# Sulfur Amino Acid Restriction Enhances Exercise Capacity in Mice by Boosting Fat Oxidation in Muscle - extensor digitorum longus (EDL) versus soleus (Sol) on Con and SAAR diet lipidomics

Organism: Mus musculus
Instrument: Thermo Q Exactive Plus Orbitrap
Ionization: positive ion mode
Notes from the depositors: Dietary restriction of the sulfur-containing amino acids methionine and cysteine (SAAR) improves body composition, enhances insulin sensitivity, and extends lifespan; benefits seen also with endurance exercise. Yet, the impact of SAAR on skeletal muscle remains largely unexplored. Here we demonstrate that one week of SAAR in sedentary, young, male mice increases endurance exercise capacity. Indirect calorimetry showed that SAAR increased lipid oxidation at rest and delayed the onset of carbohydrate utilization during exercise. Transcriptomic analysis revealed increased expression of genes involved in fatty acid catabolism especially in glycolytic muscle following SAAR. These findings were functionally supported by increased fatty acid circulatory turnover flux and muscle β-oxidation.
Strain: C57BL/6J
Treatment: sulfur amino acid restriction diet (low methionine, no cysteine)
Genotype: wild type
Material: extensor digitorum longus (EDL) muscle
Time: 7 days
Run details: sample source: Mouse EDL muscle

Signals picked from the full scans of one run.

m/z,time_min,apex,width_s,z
552.352,5.60,2.3e6,8,3
586.362,5.63,1.2e6,11,-
601.038,5.63,1.2e6,10,3
849.015,5.63,5.2e5,11,-
871.529,5.63,2.8e5,7,-
567.027,5.65,2.1e6,8,3
871.028,5.65,5.3e5,11,-
635.048,5.65,2.7e5,7,-
863.536,5.67,2.3e6,8,2
581.702,5.67,2.1e6,8,3
615.713,5.67,1.1e6,10,3
892.539,5.67,4.8e5,10,2
596.378,5.70,2.2e6,8,3
885.550,5.70,2.0e6,7,2
630.388,5.70,1.1e6,10,3
914.552,5.70,4.8e5,8,2
611.053,5.72,2.4e6,7,3
907.563,5.72,2.0e6,7,2
645.064,5.72,9.3e5,10,3
659.739,5.72,8.2e5,10,3
958.579,5.72,3.7e5,8,-
936.565,5.72,3.4e5,8,2
488.307,5.72,2.7e5,6,-
625.728,5.74,1.9e6,7,3
929.576,5.74,1.6e6,7,2
674.414,5.74,7.9e5,10,3
521.577,5.74,3.0e5,7,-
655.079,5.77,2.2e6,7,3
640.404,5.77,2.0e6,7,3
951.589,5.77,1.2e6,8,2
973.602,5.77,1.2e6,7,2
689.089,5.77,6.4e5,10,3
496.069,5.77,5.0e5,6,-
495.818,5.77,4.8e5,6,-
703.765,5.79,6.5e5,11,3
995.616,5.79,6.1e5,7,2
507.076,5.79,4.3e5,6,-
543.590,5.79,3.3e5,8,-
543.339,5.79,3.1e5,7,2
669.755,5.81,1.9e6,7,3
